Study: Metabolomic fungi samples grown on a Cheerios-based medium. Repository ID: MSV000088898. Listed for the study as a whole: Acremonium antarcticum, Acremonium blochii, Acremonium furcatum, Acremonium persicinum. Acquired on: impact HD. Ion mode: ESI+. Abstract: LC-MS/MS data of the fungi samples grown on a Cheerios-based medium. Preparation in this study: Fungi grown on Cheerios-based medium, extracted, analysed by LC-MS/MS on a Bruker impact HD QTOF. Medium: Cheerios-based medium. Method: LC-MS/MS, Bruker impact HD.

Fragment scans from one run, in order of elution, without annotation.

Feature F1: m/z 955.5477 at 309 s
++++ (>50%) at m/z 300.1931,445.2444.
+++ (15-50%) at m/z 199.1073,318.1817,346.1776,360.1902,397.2464,482.2914,539.3133,542.2990,543.2993,624.3747,756.4277,841.4781,842.4766.
++ (4-15%) at m/z 197.1651,261.1256,277.1549,301.1937,347.1799,398.2493,446.2460,468.2818,483.2979,587.3271,625.3763,912.5209,913.5482.

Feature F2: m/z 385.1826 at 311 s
++++ (>50%) at m/z 150.0541.
+++ (15-50%) at m/z 106.0640,123.0431,123.0784,255.1226.
++ (4-15%) at m/z 95.0866,97.0641,107.0676,111.0794,121.0613,121.0987,128.1119,132.0443,137.0550,151.0589,161.0971,165.0521,169.0869,179.1025,181.0829,183.0659,195.1010,197.0779,199.0796,209.0811,211.0925,223.0930,253.1272.

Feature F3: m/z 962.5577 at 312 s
++++ (>50%) at m/z 300.1926,346.1748,445.2452,672.4296.
+++ (15-50%) at m/z 137.0553,199.1075,360.1929,397.2422,446.2449,482.2992,539.3211,542.2993,543.3046,638.3843,639.3927,673.4380,841.4885.
++ (4-15%) at m/z 123.0414,197.0779,225.1598,277.1548,301.1935,318.1815,334.1753,601.3356,624.3674,756.4326,912.5200.

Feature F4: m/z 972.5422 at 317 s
++++ (>50%) at m/z 334.1760,346.1762,360.1924,445.2453,542.2977.
+++ (15-50%) at m/z 335.1782,397.2456,446.2479,516.2812,624.3723,841.4835.
++ (4-15%) at m/z 199.1065,231.1484,259.1442,261.1224,318.1808,347.1807,361.1945,457.2433,517.2881,539.3192,543.3041,587.3207,625.3768,756.4293,842.4855,875.4678,912.5197.

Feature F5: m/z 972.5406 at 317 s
++++ (>50%) at m/z 334.1768,346.1771,360.1924,445.2443.
+++ (15-50%) at m/z 199.1074,335.1799,397.2480,446.2475,516.2810,542.2992,624.3727,756.4305,841.4820,842.4800.
++ (4-15%) at m/z 231.1501,261.1215,318.1819,347.1791,361.1958,457.2435,517.2824,539.3198,543.3019,587.3161,625.3742,757.4276,875.4641,912.5189.

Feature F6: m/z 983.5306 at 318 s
++++ (>50%) at m/z 334.1768,346.1781,445.2452.
+++ (15-50%) at m/z 199.1083,335.1805,360.1908,361.1948,446.2490,516.2880,538.2647,542.2952,543.3001,638.3888,842.4847.
++ (4-15%) at m/z 259.1438,336.1859,347.1812,397.2411,457.2429,517.2816,539.3220,601.3335,639.3890,756.4274,841.4841,897.4393,913.5239,983.5429.

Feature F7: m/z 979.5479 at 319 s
++++ (>50%) at m/z 334.1764,445.2446.
+++ (15-50%) at m/z 335.1794,346.1762,360.1924,397.2444,446.2481,516.2816,542.2980,638.3876,841.4828.
++ (4-15%) at m/z 199.1075,231.1488,259.1442,261.1232,318.1816,347.1794,361.1953,457.2446,468.2813,539.3199,543.3009,601.3359,639.3906,756.4301,842.4846,875.4701,912.5184.

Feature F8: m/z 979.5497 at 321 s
++++ (>50%) at m/z 334.1753,346.1763,360.1927,445.2459.
+++ (15-50%) at m/z 199.1086,318.1808,335.1811,361.1934,397.2425,446.2490,457.2469,516.2855,539.3168,542.2997,638.3870,639.3885,756.4313,841.4818.
++ (4-15%) at m/z 123.0413,231.1509,261.1250,327.2002,347.1803,517.2874,543.2964,601.3383,757.4435,912.5175.

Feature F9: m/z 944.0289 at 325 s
++++ (>50%) at m/z 277.1540,346.1774,445.2458.
+++ (15-50%) at m/z 278.1581,360.1902,397.2438,542.2961,624.3673,841.4835.
++ (4-15%) at m/z 137.0574,195.1004,199.1083,209.0775,253.1034,318.1781,347.1779,361.1976,446.2472,447.2550,457.2491,459.2648,468.2804,539.3258,543.3140,625.3713,756.4293,842.4821,912.5076.

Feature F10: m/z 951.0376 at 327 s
++++ (>50%) at m/z 277.1548,445.2454.
+++ (15-50%) at m/z 278.1578,346.1762,360.1914,446.2472,638.3868.
++ (4-15%) at m/z 84.0808,199.1074,318.1809,347.1790,361.1952,397.2455,459.2579,539.3198,542.2975,543.3015,601.3364,639.3898,756.4281,841.4811,842.4841,912.5182.
+ (<4%) at m/z 540.3212,640.3970,686.3900,757.4304,913.5180.

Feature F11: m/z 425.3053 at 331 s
++++ (>50%) at m/z 109.1006,121.0983,123.0411,123.0803,133.0849,145.0999,161.0959,161.1304,163.0703,173.0947,181.0872,195.0993,199.1481,209.0807,237.1117,283.2606,295.1488,379.2993,425.2998.
+++ (15-50%) at m/z 81.0710,107.0871,128.1055,137.0521,139.0734,197.0776,227.1400,239.1457,251.1284.

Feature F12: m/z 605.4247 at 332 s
++++ (>50%) at m/z 605.4240.
+++ (15-50%) at m/z 137.0552,197.0787.
++ (4-15%) at m/z 109.1042,123.0419,123.0785,124.0484,131.0702,139.0765,161.0925,195.0984,209.0832,223.0929,255.1133,271.1167,277.0928,281.1371,283.1137,287.1456,293.1331,313.1644,319.0832,327.1815,329.1559,365.1570,423.2171,473.2395,603.3798.

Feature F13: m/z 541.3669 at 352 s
++++ (>50%) at m/z 321.1809,407.2395.
+++ (15-50%) at m/z 395.2529.
++ (4-15%) at m/z 123.0412,149.0730,181.0818,195.0995,209.0791,221.1150,223.0914,237.1111,265.1167,265.1934,293.1842,322.1846,339.1907,367.2603,396.2536,408.2434,469.3277,539.3652.
+ (<4%) at m/z 97.0633,179.0667,239.1267,253.1004,283.1132,317.1445,411.3078.

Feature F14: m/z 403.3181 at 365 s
++++ (>50%) at m/z 403.3209.
+++ (15-50%) at m/z 123.0415,255.1188.
++ (4-15%) at m/z 81.0719,95.0854,97.0648,111.0426,121.0638,123.0822,125.0588,136.0893,137.0551,145.1030,153.0558,159.1146,161.0965,169.0834,179.0648,195.1017,197.0767,205.1187,237.1105,277.1028,329.1568,347.2578,376.2837,401.2252,401.3031.

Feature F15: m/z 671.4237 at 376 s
++++ (>50%) at m/z 360.2151,407.2405,671.4236.
++ (4-15%) at m/z 123.0406,137.0564,181.0837,209.0790,361.2181,408.2451,615.3633.
+ (<4%) at m/z 151.0717,195.0990,197.0778,223.0944,237.1091,251.1267,253.1029,267.1187,295.1526,311.1460,329.1577,339.1425,341.1563,353.1579,367.1760,369.1895,397.1824,669.4069.

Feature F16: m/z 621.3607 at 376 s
++++ (>50%) at m/z 621.3612.
++ (4-15%) at m/z 519.2914,521.3084,540.0067.
+ (<4%) at m/z 123.0401,123.0787,137.0547,179.0643,193.0814,197.0777,209.0790,237.1106,255.1216,295.1573,329.1535,393.9742,415.9739,455.9860,477.9894,520.2965,522.3113,558.0195,565.2969,566.3186,618.3599,618.4298,619.3043,619.4347.

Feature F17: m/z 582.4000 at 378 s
++++ (>50%) at m/z 230.1178,232.1335,276.1228,322.1284.
+++ (15-50%) at m/z 169.0494,202.1212,204.1378,233.1366,248.1278,258.1126,277.1262,294.1332,304.1181.
++ (4-15%) at m/z 136.0757,141.0535,179.0336,203.1069,220.1326,231.1197,260.1270,266.1384,278.1367,295.1384,302.1006,305.1215,323.1343,332.1836,378.1928.

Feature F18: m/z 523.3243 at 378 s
++++ (>50%) at m/z 521.3091,523.3250.
++ (4-15%) at m/z 123.0412,237.1098,265.1080,465.2481,467.2634.
+ (<4%) at m/z 137.0952,151.0744,163.0733,177.0881,179.0721,181.0842,193.0845,195.0988,209.0783,221.1146,223.0951,225.0743,235.1295,249.1126,267.1214,279.1204,279.1578,281.1347,293.1736,466.2449,468.2733.

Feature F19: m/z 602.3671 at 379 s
++++ (>50%) at m/z 602.3675.
++ (4-15%) at m/z 546.3052.
+ (<4%) at m/z 123.0406,137.0567,181.0842,193.0813,195.1007,197.0787,209.0781,223.0929,237.1081,255.1198,267.1210,279.1018,295.1524,311.1477,325.1613,329.1572,341.1578,353.1751,428.2408,472.2285,473.2320,490.2429,502.3146,528.2956,547.3067,548.3183.

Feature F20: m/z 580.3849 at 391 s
++++ (>50%) at m/z 580.3866.
+++ (15-50%) at m/z 302.1745,330.1711,362.2315,404.2437,478.3174.
++ (4-15%) at m/z 123.0418,200.1053,202.1217,228.1007,246.1125,274.1059,276.1959,293.1356,303.1790,323.1466,348.1803,349.1870,363.2377,376.2515,378.2616,405.2486,422.2540,479.3199,480.3286,524.3221.
+ (<4%) at m/z 260.1624,304.1894.

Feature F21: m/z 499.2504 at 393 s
++++ (>50%) at m/z 123.0413,137.0565,179.0678,181.0838,237.1097,255.1208,497.2703.
+++ (15-50%) at m/z 123.0803,139.0726,165.0890,177.0899,179.1028,195.1016,197.0801,209.0778,223.0957,239.0849,251.0893,251.1237,253.1052,253.1412,267.1174,283.1161,293.1339,293.1762,295.1496,309.1637,311.1431.

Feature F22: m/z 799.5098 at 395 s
++++ (>50%) at m/z 799.5079.
+++ (15-50%) at m/z 663.4062.
++ (4-15%) at m/z 123.0397,279.1577,407.2392,488.3008,664.4066.
+ (<4%) at m/z 137.0564,179.0694,181.0818,184.0716,193.0808,197.0796,209.0784,223.0953,235.1326,237.1084,255.1183,266.1484,267.1189,280.1597,360.2111,369.1984,408.2438,441.2069,489.2999,743.4503,797.4915.

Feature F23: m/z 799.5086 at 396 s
++++ (>50%) at m/z 799.5096.
+++ (15-50%) at m/z 407.2410,488.2991.
++ (4-15%) at m/z 408.2448,489.3012,663.4083,664.4111.
+ (<4%) at m/z 91.0382,123.0406,151.0715,181.0835,197.0771,209.0784,219.1226,223.0935,237.1107,251.1286,261.2232,262.2227,266.1478,267.1226,279.1571,309.1635,311.1470,381.1884,443.2272,490.3073,797.3954.

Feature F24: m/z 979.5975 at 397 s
++++ (>50%) at m/z 979.5974.
++ (4-15%) at m/z 699.3558.
+ (<4%) at m/z 123.0414,197.0793,253.1018,353.2684,537.3065,627.3848,699.2947,700.3663,732.4628,817.5449,818.5466,976.5971,977.5992.

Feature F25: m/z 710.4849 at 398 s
++++ (>50%) at m/z 284.1278,286.1432,302.1384,330.1338,348.1444,376.1392,386.1952.
+++ (15-50%) at m/z 256.1324,303.1416,304.1532,312.1237,314.1389,331.1365,332.1487,358.1274,358.2010,366.1570,374.1237,377.1442,394.1512,404.2090,450.2144.
++ (4-15%) at m/z 258.1487,260.1293,285.1310,287.1478,349.1489,460.2703.

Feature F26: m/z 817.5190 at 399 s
++++ (>50%) at m/z 817.5190.
+ (<4%) at m/z 123.0399,137.0553,164.0797,179.0700,181.0830,193.1208,195.0986,197.0790,209.0787,223.0898,251.0879,253.1066,255.1197,267.1175,279.1225,297.1285,367.1331,403.1975,459.2223,489.3176,499.2612,515.2576,645.4074,732.4581,761.4504,762.4644,815.5325.

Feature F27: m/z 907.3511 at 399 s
++++ (>50%) at m/z 907.3494.
+ (<4%) at m/z 123.0402,137.0552,138.0620,181.0819,195.0991,197.0811,209.0754,209.1107,237.1074,253.1067,255.1203,267.1212,269.1331,371.2076,383.1954,407.2304,427.1956,431.1884,439.2149,471.2142,515.1949,563.3583,649.3918,651.4119,652.4171,887.3737,904.5842.

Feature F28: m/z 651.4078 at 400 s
++++ (>50%) at m/z 651.4080.
+++ (15-50%) at m/z 649.3922.
++ (4-15%) at m/z 595.3446.
+ (<4%) at m/z 123.0411,181.0855,209.0787,223.0951,279.1567,521.2722,593.3276,594.3273,596.3450.

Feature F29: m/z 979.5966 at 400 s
++++ (>50%) at m/z 979.5961.
++ (4-15%) at m/z 699.3555.
+ (<4%) at m/z 123.0403,193.0818,195.1011,261.2219,311.1511,537.2991,646.4347,651.4108,652.4074,700.3597,817.5448,818.5527,976.6017,977.5942.

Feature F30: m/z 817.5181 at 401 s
++++ (>50%) at m/z 817.5181.
++ (4-15%) at m/z 123.0413,123.0814,137.0562,179.1080,181.0825,195.0991,197.0779,209.0800,223.0932,237.1113,239.0885,251.1252,253.1023,255.1206,267.1202,269.1362,295.1169,309.1292,311.1441,329.1555,385.1841,387.2002,443.2206,459.2220,560.3982,814.5258,815.5348.
